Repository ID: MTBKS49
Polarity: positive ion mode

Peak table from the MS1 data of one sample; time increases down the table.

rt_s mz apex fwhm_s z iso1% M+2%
4 140.955 5.9e1 6 - - -
5 300.863 3.3e1 5 - - -
6 140.952 4.9e1 33 - - -
8 379.840 3.3e1 6 - - -
9 386.834 4.7e1 6 - - -
10 380.838 6.2e1 26 - - -
10 381.837 4.5e1 5 - - -
11 149.935 5.3e1 5 - - -
12 182.966 8.4e1 7 - - -
12 139.987 7.0e1 13 - - -
16 117.960 6.1e1 17 - - -
16 383.839 5.6e1 7 - - -
16 379.834 3.3e1 5 - - -
17 223.061 3.5e1 4 - - -
17 382.837 6.5e1 22 - - -
17 383.832 5.3e1 13 - - -
18 177.053 4.1e1 14 - - -
19 125.966 4.9e1 23 - - -
19 147.936 6.6e1 4 - - -
21 381.836 4.5e1 5 - - -
22 386.838 5.2e1 18 - - -
23 341.812 3.5e1 12 - - -
23 379.837 3.2e1 6 - - -
23 297.081 7.6e1 18 1 31 -
24 147.931 5.0e1 5 - - -
26 149.933 5.8e1 32 - - -
26 384.837 5.3e1 16 - - -
28 139.988 7.5e1 8 - - -
28 147.938 6.9e1 12 - - -
28 139.985 7.3e1 8 - - -
29 182.962 7.9e1 8 - - -
30 385.836 4.8e1 16 - - -
30 386.840 4.3e1 7 - - -
31 140.995 1.1e2 37 - - -
32 383.842 4.8e1 6 - - -
33 383.836 4.8e1 8 - - -
33 384.840 4.1e1 7 - - -
34 388.838 3.5e1 19 - - -
36 137.964 3.4e1 8 - - -
36 182.965 8.9e1 6 - - -
36 380.834 5.2e1 6 - - -
36 281.049 4.6e1 6 - - -
36 384.834 4.5e1 11 - - -
37 177.053 4.3e1 7 - - -
38 147.935 5.7e1 5 - - -
38 385.833 3.5e1 5 - - -
39 297.083 6.9e1 5 - - -
39 114.961 6.7e1 6 - - -
39 381.841 3.3e1 10 - - -
42 318.874 8.7e1 2 - - -
42 255.940 6.7e1 3 - - -
42 172.942 4.5e1 3 - - -
42 562.812 7.6e1 3 - - -
42 302.896 6.2e1 3 - - -
42 434.850 4.4e1 2 - - -
42 144.000 3.5e1 2 - - -
43 126.994 6.9e1 5 - - -
43 616.819 6.5e1 4 - - -
43 816.752 6.3e1 2 - - -
43 716.779 5.3e1 4 - - -
43 747.776 5.0e1 3 - - -
43 402.890 7.6e1 4 - - -
43 145.019 7.2e1 5 - - -
43 772.774 7.0e1 4 - - -
43 384.923 6.7e1 5 - - -
43 244.009 6.4e1 4 - - -
43 383.928 5.4e1 5 - - -
43 948.717 4.4e1 3 - - -
43 787.758 3.9e1 4 - - -
43 963.706 3.8e1 3 - - -
44 399.904 1.2e2 5 - - -
44 674.803 1.1e2 4 - - -
44 530.857 1.1e2 4 - - -
44 560.829 9.9e1 4 - - -
44 546.832 9.0e1 4 - - -
44 170.068 8.2e1 6 - - -
44 848.733 7.9e1 4 - - -
44 384.927 7.7e1 5 - - -
44 644.826 7.4e1 3 - - -
44 624.806 6.7e1 3 - - -
44 545.835 6.0e1 4 - - -
44 641.790 5.9e1 4 - - -
44 615.814 5.8e1 4 - - -
44 681.794 5.7e1 4 2 62 -
44 268.946 5.5e1 4 - - -
44 904.739 5.4e1 3 - - -
44 806.751 5.3e1 3 - - -
44 736.771 5.1e1 3 - - -
44 740.769 4.8e1 4 - - -
44 258.995 4.7e1 5 - - -
44 711.275 4.4e1 4 - - -
44 634.810 4.3e1 2 - - -
44 548.830 4.3e1 3 - - -
44 229.892 3.7e1 3 - - -
44 917.726 3.7e1 2 - - -
44 243.014 1.2e2 5 - - -
44 430.859 1.1e2 5 - - -
44 642.836 1.1e2 4 - - -
44 575.827 1.0e2 4 - - -
44 818.747 8.7e1 4 - - -
44 638.805 8.6e1 5 - - -
44 776.762 8.4e1 3 1 55 -
44 720.775 8.2e1 3 - - -
44 734.755 8.0e1 4 1 56 -
44 110.311 7.9e1 4 - - -
44 402.898 7.8e1 5 - - -
44 775.760 7.8e1 3 - - -
44 643.838 7.6e1 3 - - -
44 792.757 6.7e1 3 - - -
44 761.771 6.5e1 4 - - -
44 812.749 6.2e1 4 - - -
44 780.763 5.8e1 3 - - -
44 876.732 5.7e1 4 - - -
44 130.019 5.3e1 4 - - -
44 633.805 5.2e1 4 - - -
44 868.740 5.2e1 3 - - -
44 846.742 5.1e1 3 - - -
44 875.739 5.1e1 2 - - -
44 515.852 5.0e1 4 - - -
44 385.916 5.0e1 4 - - -
44 898.734 5.0e1 3 - - -
44 567.825 4.6e1 3 - - -
44 690.296 4.4e1 4 - - -
44 829.742 4.3e1 3 - - -
44 864.722 4.3e1 3 - - -
44 1006.695 3.9e1 3 - - -
44 754.271 3.7e1 4 - - -
45 462.847 1.3e2 4 - - -
45 476.843 1.1e2 5 - - -
45 576.826 1.1e2 5 - - -
45 110.264 1.1e2 4 - - -
45 241.997 1.1e2 5 - - -
45 689.793 1.1e2 4 - - -
45 832.748 9.9e1 4 - - -
45 646.804 8.9e1 4 - - -
45 382.924 8.8e1 5 - - -
45 645.805 8.6e1 4 - - -
45 215.924 8.5e1 5 - - -
45 676.798 8.2e1 3 - - -
45 632.806 7.8e1 4 - - -
45 597.804 7.5e1 4 - - -
45 605.804 7.5e1 3 - - -
45 790.762 7.2e1 3 - - -
45 754.770 7.1e1 4 - - -
45 581.818 7.0e1 4 - - -
45 202.931 6.7e1 5 - - -
45 820.737 6.4e1 4 - - -
45 152.039 5.7e1 5 - - -
45 797.758 5.5e1 4 - - -
45 745.773 5.4e1 4 - - -
45 739.775 5.3e1 3 - - -
45 853.737 5.1e1 3 - - -
45 883.733 4.8e1 3 - - -
45 638.304 4.7e1 3 - - -
45 741.758 4.4e1 4 - - -
45 698.285 3.8e1 3 - - -
45 478.825 1.2e2 4 - - -
45 130.968 1.1e2 5 - - -
45 255.943 7.3e1 3 - - -
45 711.772 7.2e1 4 - - -
45 762.764 7.1e1 4 - - -
45 427.896 6.9e1 5 - - -
45 836.736 5.4e1 4 - - -
45 940.709 5.1e1 3 - - -
45 857.737 5.1e1 4 - - -
45 677.784 5.0e1 5 - - -
45 899.724 4.3e1 4 - - -
46 202.971 1.3e2 5 - - -
46 201.974 1.2e2 5 - - -
46 215.921 8.8e1 5 - - -
46 348.868 7.5e1 5 - - -
46 448.834 1.2e2 6 - - -
47 451.823 7.8e1 4 - - -
48 958.597 6.5e1 5 - - -
48 1162.505 6.3e1 3 - - -
48 1013.585 6.3e1 3 - - -
49 996.579 6.9e1 4 - - -
49 1240.500 5.8e1 4 - - -
49 808.617 1.2e2 6 - - -
49 998.615 7.6e1 3 - - -
50 947.527 1.3e2 3 - - -
50 810.619 1.3e2 3 - - -
50 848.578 1.3e2 3 - - -
50 628.697 1.1e2 5 - - -
50 527.742 8.5e1 5 - - -
50 689.782 8.2e1 3 - - -
50 648.668 8.2e1 2 - - -
50 426.793 6.0e1 3 - - -
50 185.031 1.2e2 5 - - -
50 691.682 9.8e1 4 - - -
50 101.951 7.7e1 4 - - -
50 693.683 6.8e1 4 - - -
50 126.998 6.5e1 3 - - -
50 414.744 4.6e1 4 - - -
51 382.962 1.3e2 4 - - -
51 102.055 9.6e1 7 - - -
51 203.051 5.9e1 5 - - -
51 584.867 5.3e1 3 - - -
51 813.699 5.0e1 3 - - -
51 460.859 4.7e1 3 - - -
51 892.665 4.5e1 3 - - -
51 444.883 3.8e1 3 - - -
51 249.036 1.1e2 7 - - -
51 483.908 8.1e1 3 - - -
51 159.075 7.5e1 7 - - -
51 324.916 6.1e1 3 - - -
52 214.056 9.0e1 3 - - -
52 568.879 4.5e1 4 - - -
52 457.109 1.3e2 2 - - -
54 545.018 1.3e2 2 - - -
54 427.077 7.1e1 4 - - -
54 293.061 6.0e1 4 - - -
54 428.083 5.5e1 3 - - -
55 856.072 1.1e2 3 1 51 -
55 448.164 9.3e1 6 - - -
55 652.227 8.6e1 7 - - -
55 501.949 8.5e1 3 - - -
55 919.066 7.9e1 5 - - -
55 649.890 6.0e1 3 - - -
55 127.040 5.3e1 9 - - -
55 432.169 5.3e1 7 - - -
55 491.167 4.8e1 6 - - -
55 576.962 3.9e1 5 - - -
55 490.172 1.2e2 7 - - -
55 337.086 1.2e2 5 - - -
55 988.974 1.1e2 4 - - -
55 921.021 9.2e1 6 - - -
55 182.030 8.7e1 6 - - -
55 380.080 8.5e1 7 - - -
55 517.964 8.0e1 4 - - -
55 990.968 8.0e1 4 - - -
55 1018.126 7.6e1 3 - - -
55 954.018 7.3e1 5 - - -
55 134.045 5.8e1 11 - - -
55 527.982 5.4e1 3 - - -
55 622.081 5.3e1 3 - - -
55 624.231 4.6e1 6 - - -
55 118.033 4.3e1 6 - - -
56 234.001 7.9e1 6 - - -
56 785.088 7.4e1 5 - - -
56 587.111 5.3e1 2 - - -
56 871.050 4.7e1 5 - - -
56 210.060 3.8e1 4 - - -
56 1428.007 3.4e1 3 - - -
56 380.073 7.7e1 6 - - -
56 632.004 4.7e1 3 - - -
57 499.108 6.9e1 5 - - -
57 784.087 5.6e1 6 - - -
57 277.031 9.7e1 8 - - -
57 515.088 8.0e1 8 - - -
57 179.048 7.7e1 5 - - -
57 479.018 7.2e1 6 - - -
57 652.033 5.7e1 6 - - -
57 672.032 4.3e1 4 - - -
57 541.110 4.1e1 3 - - -
58 460.197 1.0e2 4 - - -
58 348.066 7.3e1 5 - - -
58 610.024 6.4e1 5 - - -
58 399.051 6.1e1 7 - - -
58 700.063 5.8e1 4 - - -
58 672.060 5.2e1 6 - - -
58 281.055 4.4e1 8 - - -
58 658.045 3.3e1 5 - - -
58 482.103 1.3e2 6 1 31 -
58 584.123 1.3e2 5 - - -
58 344.085 1.0e2 6 - - -
58 462.180 9.6e1 4 - - -
58 553.114 9.5e1 5 - - -
58 899.044 9.0e1 6 - - -
58 325.085 9.0e1 6 - - -
58 656.059 8.5e1 4 1 45 -
58 837.084 8.4e1 6 - - -
58 805.114 7.1e1 7 1 71 -
58 914.045 6.7e1 4 - - -
58 128.053 5.9e1 6 - - -
58 594.054 4.5e1 8 - - -
58 491.156 4.3e1 4 - - -
58 928.010 4.1e1 2 - - -
58 929.009 4.1e1 4 - - -
58 704.032 4.1e1 6 - - -
58 940.018 3.5e1 3 - - -
59 438.051 1.3e2 6 - - -
59 838.085 1.3e2 5 1 50 -
59 966.980 1.1e2 6 - - -
59 833.101 1.1e2 4 - - -
59 795.149 1.0e2 4 - - -
59 571.098 9.4e1 5 - - -
59 915.044 8.3e1 4 - - -
59 325.076 7.8e1 4 - - -
59 931.027 6.9e1 4 - - -
59 504.164 6.9e1 6 - - -
59 664.112 6.2e1 4 - - -
59 332.130 5.7e1 5 - - -
59 244.091 5.5e1 6 - - -
59 594.069 5.2e1 6 - - -
59 1374.053 4.9e1 5 - - -
59 473.162 4.2e1 4 - - -
59 917.025 4.0e1 4 - - -
59 362.087 3.6e1 4 - - -
59 900.061 3.6e1 3 - - -
59 613.144 3.4e1 6 - - -
59 132.047 8.5e1 6 - - -
59 980.160 7.9e1 6 1 36 -
59 969.998 7.3e1 5 - - -
59 956.967 5.9e1 3 - - -
59 822.084 5.8e1 6 - - -
59 972.977 5.8e1 5 - - -
59 494.981 5.2e1 5 - - -
59 184.020 5.1e1 6 - - -
59 702.040 4.4e1 4 - - -
59 410.062 4.3e1 3 - - -
60 640.067 5.9e1 4 - - -
60 971.983 5.6e1 5 - - -
60 444.067 4.2e1 3 - - -
60 377.044 4.0e1 5 - - -
60 583.207 3.6e1 5 - - -
60 493.971 1.4e2 8 - - -
60 491.974 1.2e2 9 - - -
60 668.026 6.1e1 6 - - -
60 700.047 6.0e1 3 - - -
60 129.017 5.4e1 12 - - -
60 178.038 4.4e1 9 - - -
61 591.070 4.1e1 7 - - -
61 495.968 8.5e1 9 - - -
61 287.042 4.1e1 4 - - -
62 591.064 4.9e1 4 - - -
64 533.063 6.3e1 9 - - -
64 182.995 4.3e1 4 - - -
64 308.013 3.5e1 2 - - -
64 531.062 3.4e1 2 - - -
64 298.091 3.3e1 8 - - -
66 147.934 3.9e1 12 - - -
66 310.973 3.3e1 10 - - -
66 115.967 3.9e1 7 - - -
67 271.970 6.4e1 4 - - -
67 175.019 4.1e1 10 - - -
68 172.976 6.0e1 16 - - -
68 186.976 4.7e1 6 - - -
69 361.956 4.0e1 7 - - -
69 335.975 3.5e1 6 - - -
69 131.034 4.9e1 8 - - -
69 140.993 4.5e1 5 - - -
70 229.970 1.2e2 8 - - -
70 236.952 9.4e1 6 - - -
70 306.992 7.4e1 11 - - -
70 321.960 7.0e1 5 - - -
70 317.972 3.8e1 4 - - -
70 450.844 3.3e1 5 - - -
71 277.970 1.1e2 5 - - -
71 291.015 7.7e1 5 - - -
71 248.969 3.9e1 3 - - -
71 149.933 3.4e1 6 - - -
71 250.969 6.2e1 8 - - -
71 396.990 5.3e1 5 - - -
71 157.011 3.7e1 11 - - -
72 363.966 5.3e1 8 - - -
72 263.014 7.6e1 8 - - -
74 364.975 8.7e1 7 - - -
74 368.977 6.0e1 6 - - -
74 408.986 1.1e2 5 - - -
74 366.979 1.0e2 3 - - -
74 129.019 6.7e1 6 - - -
75 271.975 1.1e2 7 - - -
75 278.964 6.8e1 2 - - -
75 281.048 7.5e1 8 - - -
75 113.963 5.1e1 15 - - -
76 110.009 5.9e1 26 - - -
76 223.066 4.1e1 9 - - -
76 149.932 3.6e1 3 - - -
77 139.986 3.3e1 6 - - -
77 114.958 4.6e1 15 - - -
78 298.086 3.5e1 7 - - -
78 182.030 1.2e2 4 - - -
78 481.955 1.2e2 2 - - -
78 396.991 9.4e1 3 - - -
78 446.004 6.4e1 3 - - -
78 118.032 5.6e1 3 - - -
78 223.070 3.9e1 4 - - -
78 132.048 3.5e1 3 - - -
79 277.033 3.7e1 5 - - -
79 277.028 5.3e1 9 - - -
81 158.962 8.5e1 16 - - -
81 145.955 1.1e2 19 - - -
81 169.034 5.8e1 6 - - -
81 271.971 5.2e1 5 - - -
82 140.996 7.5e1 16 - - -
82 128.951 5.0e1 13 - - -
82 201.968 4.1e1 5 - - -
83 182.962 5.0e1 4 - - -
84 139.991 4.2e1 9 - - -
84 150.057 1.3e2 8 - - -
84 297.080 8.2e1 32 - - -
84 101.965 6.8e1 22 - - -
84 115.964 6.5e1 15 - - -
85 281.048 5.8e1 5 - - -
85 182.965 4.3e1 9 - - -
85 133.031 9.0e1 7 - - -
85 162.021 4.3e1 9 - - -
86 142.989 3.3e1 3 - - -
86 233.058 9.5e1 8 - - -
